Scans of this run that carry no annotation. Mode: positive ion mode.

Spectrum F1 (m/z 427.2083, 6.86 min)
-----
125.098/40
142.938/110
159.099/42
213.156/11
225.084/55
226.087/53
239.105/60
260.913/53
267.253/25
287.177/35
289.211/54
311.192/88
324.323/36
325.198/30
325.288/33
329.244/25
329.899/60
342.927/39
351.027/73
358.847/20
360.849/36
361.262/69
366.850/47
367.318/32
393.299/30
409.180/46
409.342/21
425.314/46
427.211/999
-----

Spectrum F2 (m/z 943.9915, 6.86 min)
-----
202.152/255
231.132/143
275.166/182
292.160/162
337.206/165
343.110/153
357.208/162
383.211/155
417.182/196
422.198/216
441.208/162
451.482/213
467.318/189
480.350/199
488.238/187
497.267/162
500.169/167
533.212/255
539.173/179
566.358/145
572.242/170
595.755/194
599.916/153
636.332/187
710.422/192
738.483/250
740.373/148
744.385/194
779.112/167
813.946/177
843.410/187
867.349/167
880.351/143
923.010/172
941.603/274
943.991/999
-----

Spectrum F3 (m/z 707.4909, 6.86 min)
-----
89.061/144
95.063/114
95.086/134
161.048/160
184.950/120
189.119/135
191.064/134
220.111/137
227.125/281
233.250/166
271.194/114
281.247/230
285.012/138
341.237/118
386.675/176
393.291/146
394.300/135
413.182/150
417.181/114
423.222/147
427.205/138
483.250/129
494.827/117
503.252/112
549.298/152
611.865/132
623.368/124
625.427/124
665.275/166
669.421/110
694.042/115
705.384/173
705.438/121
705.500/135
705.588/124
707.501/999
-----

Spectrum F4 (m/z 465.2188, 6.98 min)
-----
109.105/45
252.245/44
255.235/48
269.174/79
271.197/130
272.197/53
289.199/58
315.240/81
316.224/54
359.255/127
360.267/50
365.304/76
366.309/85
368.878/43
369.295/209
370.304/97
383.267/87
383.314/999
384.323/231
385.263/135
385.323/43
386.267/41
403.276/247
421.111/50
449.251/162
451.248/56
463.260/131
465.222/714
-----

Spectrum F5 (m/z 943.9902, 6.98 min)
-----
151.118/57
227.131/66
247.142/64
251.158/54
293.159/61
337.210/81
363.075/96
365.241/60
367.261/82
381.257/52
385.249/60
403.221/47
413.315/66
420.284/66
429.220/51
471.238/200
485.247/137
501.222/50
562.050/61
634.433/50
642.471/74
677.980/56
687.642/55
713.457/75
714.662/67
750.674/60
751.448/53
752.618/59
769.925/61
830.944/56
871.984/53
898.862/59
939.590/85
940.599/298
941.571/73
943.990/999
-----

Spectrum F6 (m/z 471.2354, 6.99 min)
-----
99.044/6
127.074/7
133.084/5
142.937/12
195.125/6
201.119/7
203.094/6
203.115/6
209.115/6
215.098/7
218.847/8
230.128/7
235.133/5
249.153/6
250.186/6
263.080/8
277.196/6
303.187/6
303.223/10
311.145/5
313.222/7
319.208/6
351.288/5
352.318/7
391.341/23
393.299/7
394.096/6
469.315/8
471.236/999
-----

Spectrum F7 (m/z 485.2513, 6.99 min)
-----
121.100/13
139.075/14
142.937/41
151.108/12
155.109/11
175.079/12
205.007/12
207.052/11
245.090/16
289.212/30
303.202/19
307.228/14
308.224/11
315.223/12
333.225/35
347.245/14
359.242/13
365.304/204
366.307/62
368.303/15
377.250/27
382.309/13
386.256/17
389.898/18
403.265/24
431.355/15
444.297/19
465.220/103
465.376/32
466.377/24
467.204/16
469.324/15
483.233/36
483.335/22
483.416/24
485.253/999
-----

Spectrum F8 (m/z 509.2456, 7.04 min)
-----
161.097/48
173.153/54
189.040/60
197.081/50
234.070/50
236.954/47
251.076/71
252.149/72
252.175/57
256.064/59
259.130/51
271.189/105
289.204/117
290.147/61
315.223/49
316.231/91
333.221/85
337.276/56
341.228/83
350.974/60
359.244/69
359.266/57
361.271/77
378.259/85
385.263/150
403.266/74
421.286/50
429.289/156
430.309/92
447.301/221
448.299/68
483.247/61
498.491/50
507.342/74
507.389/63
509.243/999
-----

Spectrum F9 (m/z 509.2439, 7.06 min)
-----
143.109/29
157.120/26
176.099/27
197.120/41
229.140/31
252.144/33
253.180/48
261.121/35
263.130/41
263.200/30
269.180/34
271.192/64
287.189/58
289.205/149
290.209/28
298.226/28
313.166/28
315.214/46
334.227/30
342.241/34
359.245/71
360.244/52
362.830/30
385.268/82
403.279/93
419.797/27
429.288/149
447.208/27
447.300/96
467.347/34
481.277/31
492.119/41
498.492/79
501.076/43
507.496/57
509.244/999
-----

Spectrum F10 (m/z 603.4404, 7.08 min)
-----
117.089/43
125.100/48
133.101/41
177.110/38
239.070/30
239.160/43
240.146/33
243.092/32
244.204/30
251.168/32
253.189/29
279.190/34
281.876/31
283.265/139
284.269/33
297.171/37
309.277/32
351.214/30
358.164/37
367.236/41
375.200/29
402.234/39
420.239/29
429.251/33
430.269/58
468.275/38
481.354/40
483.373/30
515.253/40
526.797/36
530.358/30
544.407/29
559.332/31
567.308/30
572.240/31
603.444/999
-----

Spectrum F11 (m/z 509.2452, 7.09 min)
-----
171.120/33
177.117/31
189.040/33
219.100/27
220.070/34
243.121/31
251.134/29
251.169/62
253.182/37
269.178/74
271.186/39
287.183/37
289.102/29
289.203/129
290.213/49
297.213/53
307.210/33
315.221/86
316.239/38
334.234/42
359.246/58
368.262/34
377.261/90
403.272/107
414.347/30
424.479/31
429.289/116
429.361/27
430.302/39
437.187/30
447.295/130
448.292/38
464.266/34
488.798/28
506.304/32
509.244/999
-----

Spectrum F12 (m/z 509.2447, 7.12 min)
-----
95.084/66
125.098/52
177.096/57
183.107/62
185.005/65
189.124/56
195.045/56
195.142/54
225.114/56
233.061/66
235.126/56
238.191/62
238.226/72
247.929/98
259.174/71
269.186/109
269.255/56
289.207/48
298.228/53
311.100/49
359.249/76
377.263/81
403.270/132
405.282/84
427.333/150
428.358/65
429.282/75
442.247/64
447.302/64
448.298/103
451.319/53
462.287/49
498.493/92
506.387/51
507.378/88
509.249/999
-----

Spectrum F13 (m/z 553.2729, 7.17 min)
-----
98.057/31
109.068/38
109.101/30
127.119/37
178.108/28
189.042/64
197.091/33
203.109/40
211.067/34
215.078/44
233.067/48
239.158/39
239.235/43
251.082/49
251.164/29
254.190/28
258.068/28
272.193/26
283.268/226
289.203/57
299.196/95
315.225/59
341.234/42
359.252/45
378.262/32
403.262/35
447.299/44
473.311/202
474.322/41
476.310/29
479.330/27
506.398/29
511.060/29
527.004/30
551.390/53
553.270/999
-----

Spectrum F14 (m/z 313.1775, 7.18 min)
-----
143.148/56
149.057/18
149.129/50
177.169/64
231.095/40
251.141/47
285.089/37
293.178/40
293.203/73
294.188/61
310.106/18
311.191/145
311.238/37
313.178/999
-----

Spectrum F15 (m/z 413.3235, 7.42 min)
-----
101.097/81
159.116/116
165.130/115
255.267/167
256.269/66
257.046/61
308.900/88
319.194/77
329.171/38
331.858/42
340.229/67
367.027/62
379.293/84
397.179/72
397.364/68
413.319/999
-----

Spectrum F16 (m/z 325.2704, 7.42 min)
-----
95.083/23
135.115/35
167.041/30
171.139/45
208.082/71
262.176/36
265.252/30
278.181/47
294.179/31
307.196/30
308.904/19
325.270/999
-----

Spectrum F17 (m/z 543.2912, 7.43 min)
-----
123.043/30
133.087/52
142.934/34
153.130/43
166.094/30
173.011/29
183.030/36
195.098/31
234.123/25
240.240/34
275.861/45
301.897/54
307.351/52
319.210/45
324.205/45
336.221/45
339.100/32
371.257/37
423.347/294
424.345/145
425.334/55
431.345/34
433.933/32
451.142/27
455.239/26
461.262/25
498.984/55
499.209/34
507.507/46
509.984/45
513.358/32
518.989/51
541.186/34
541.375/56
541.412/26
543.296/999
-----

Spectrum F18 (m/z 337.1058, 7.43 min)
-----
83.050/143
183.802/140
193.126/189
223.097/106
228.939/83
243.063/27
262.195/200
291.233/142
300.808/76
335.259/106
337.104/999
-----

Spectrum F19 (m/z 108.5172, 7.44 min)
-----
99.510/630
99.526/999
-----

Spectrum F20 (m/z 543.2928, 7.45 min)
-----
99.096/51
99.115/41
147.111/41
218.199/38
224.966/32
225.041/27
230.088/30
240.923/27
244.933/41
247.156/45
250.220/35
311.154/35
325.281/46
365.295/22
374.878/30
411.280/34
420.250/27
423.347/218
424.347/57
457.320/24
458.217/21
473.128/27
483.354/46
485.345/17
498.484/54
501.184/30
502.114/28
510.873/33
524.539/58
525.361/24
527.301/20
531.490/37
540.426/23
541.362/61
541.416/17
543.293/999
-----

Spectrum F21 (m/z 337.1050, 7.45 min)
-----
152.116/118
257.896/104
295.317/77
315.177/52
324.357/27
325.203/139
335.215/77
335.284/104
337.104/999
-----

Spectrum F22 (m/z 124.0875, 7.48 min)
-----
123.092/132
124.041/138
124.087/999
124.122/130
-----

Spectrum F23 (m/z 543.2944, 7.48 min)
-----
151.153/78
182.106/111
216.894/88
227.124/28
231.143/151
245.132/115
282.877/52
286.284/189
293.175/107
326.273/88
335.289/102
360.227/143
365.295/117
366.319/169
395.309/111
415.761/143
417.241/96
423.345/247
424.336/147
442.799/123
460.246/94
461.259/109
466.221/185
521.253/94
522.381/131
525.158/139
525.375/60
531.880/209
541.386/290
541.450/137
543.294/999
-----

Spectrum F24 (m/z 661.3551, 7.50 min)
-----
133.087/34
136.055/41
158.070/48
175.102/39
175.134/55
189.158/55
233.072/48
240.232/49
271.186/55
293.231/37
337.107/32
365.300/47
399.060/39
407.177/38
455.242/37
455.341/41
460.796/32
463.307/32
466.340/36
502.316/65
503.317/58
537.376/46
541.405/77
542.415/120
563.368/37
573.303/37
581.389/37
581.452/41
591.420/36
602.320/59
606.643/47
614.921/32
624.468/37
627.419/31
659.466/59
661.356/999
-----

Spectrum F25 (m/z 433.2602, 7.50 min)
-----
140.903/295
206.125/261
284.041/163
298.273/129
300.283/229
306.108/108
307.223/174
336.293/256
353.301/999
354.302/256
358.376/103
363.273/129
384.247/206
387.882/229
391.440/198
393.147/190
413.892/185
431.160/163
-----

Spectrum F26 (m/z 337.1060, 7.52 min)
-----
213.127/107
246.991/123
269.136/129
301.086/110
321.316/94
335.153/101
335.266/235
335.283/235
337.106/999
-----

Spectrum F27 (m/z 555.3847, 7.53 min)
-----
99.080/244
123.058/148
124.051/131
141.096/173
143.121/154
191.126/210
229.925/137
301.168/139
303.914/137
327.209/109
341.083/141
395.474/79
415.021/64
424.778/85
426.758/98
458.954/86
494.338/96
503.137/85
508.872/56
531.268/71
532.769/131
533.304/69
537.435/88
538.467/39
539.373/92
539.405/167
553.334/141
553.377/255
555.381/999
-----

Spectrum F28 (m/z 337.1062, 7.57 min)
-----
117.089/169
311.147/109
335.249/178
337.108/999
-----

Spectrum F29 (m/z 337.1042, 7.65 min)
-----
179.103/110
184.890/69
190.892/80
251.243/62
253.240/27
289.891/63
294.041/63
313.207/74
321.126/42
321.317/92
331.211/86
335.358/62
337.104/999
-----

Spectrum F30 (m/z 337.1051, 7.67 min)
-----
138.054/142
184.917/52
278.895/259
301.886/286
312.842/124
335.284/72
337.104/999
-----

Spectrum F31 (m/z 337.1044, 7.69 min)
-----
125.020/174
179.103/130
280.962/58
319.190/57
321.212/104
326.811/152
337.104/999
-----

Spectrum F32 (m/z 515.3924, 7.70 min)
-----
175.095/213
232.169/119
269.250/130
290.928/145
307.120/147
317.167/173
365.728/66
385.887/119
399.248/136
405.217/196
415.274/138
424.790/81
456.309/60
482.329/102
483.359/151
495.356/121
495.863/100
496.415/111
496.895/100
513.347/181
513.399/81
513.480/119
515.386/999
-----

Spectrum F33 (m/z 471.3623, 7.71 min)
-----
83.042/144
155.179/138
189.045/105
198.932/119
241.202/169
273.222/111
310.170/23
311.718/53
312.220/31
313.309/164
320.850/97
321.201/138
338.125/146
375.348/146
391.344/76
400.318/80
411.308/109
430.085/154
453.394/72
455.349/152
469.013/97
469.353/208
471.365/999
-----

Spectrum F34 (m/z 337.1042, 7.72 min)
-----
121.112/120
174.989/99
177.052/115
247.079/105
301.089/123
307.160/110
330.887/97
333.938/43
335.283/79
337.104/999
-----

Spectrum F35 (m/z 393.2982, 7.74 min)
-----
115.151/87
149.019/65
263.191/127
267.209/68
327.230/62
345.235/65
372.179/64
390.880/22
391.322/99
393.296/999
-----

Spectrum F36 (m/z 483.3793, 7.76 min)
-----
101.104/82
127.076/40
149.091/51
183.205/41
201.867/41
220.055/49
267.260/33
271.162/31
283.169/30
284.926/31
288.945/45
325.273/33
332.987/33
342.191/68
425.314/30
438.081/33
468.049/31
480.340/22
481.002/37
481.352/505
483.379/999
-----

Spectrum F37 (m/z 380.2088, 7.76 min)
-----
156.982/290
167.031/523
169.195/337
172.006/372
174.991/649
185.010/281
186.978/164
189.006/368
189.021/376
191.019/480
203.020/999
207.062/190
227.063/91
228.244/316
235.075/251
239.111/320
280.802/311
283.116/242
321.200/463
335.155/311
336.256/285
339.162/714
340.186/696
353.179/407
355.202/221
357.189/878
357.238/558
358.196/229
359.135/363
359.197/264
360.180/311
361.342/415
362.333/450
365.297/190
376.723/143
377.194/151
-----

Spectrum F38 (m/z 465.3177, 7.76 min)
-----
89.064/130
101.059/110
157.120/104
193.086/103
199.167/74
222.971/128
235.137/89
244.217/65
269.218/83
271.271/130
275.261/72
296.296/61
299.054/128
311.299/51
313.272/67
327.227/89
337.162/84
339.223/91
340.220/168
357.226/92
366.327/71
400.235/84
419.318/73
426.377/168
441.218/76
445.364/65
463.334/99
465.323/999
-----

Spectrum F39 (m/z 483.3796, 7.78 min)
-----
82.944/54
95.096/93
109.105/91
125.096/71
127.148/57
167.030/39
258.081/64
283.246/54
311.268/60
325.277/65
339.758/99
383.340/128
384.334/63
412.310/38
462.923/64
467.150/60
472.194/56
480.117/44
480.334/63
481.358/927
483.382/999
-----

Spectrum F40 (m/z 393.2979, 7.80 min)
-----
159.160/33
172.115/53
172.147/83
211.140/50
230.084/48
302.213/53
311.143/49
313.158/70
358.235/58
391.309/54
393.300/999
-----

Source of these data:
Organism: Homo sapiens
Mass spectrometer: maXis
Run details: method: C18 reverse phase, ESI positive, maXis; clinical group: healthy; material: facial skin swab; extract: ethanol-water 1:1
Study: Shiseido skin samples
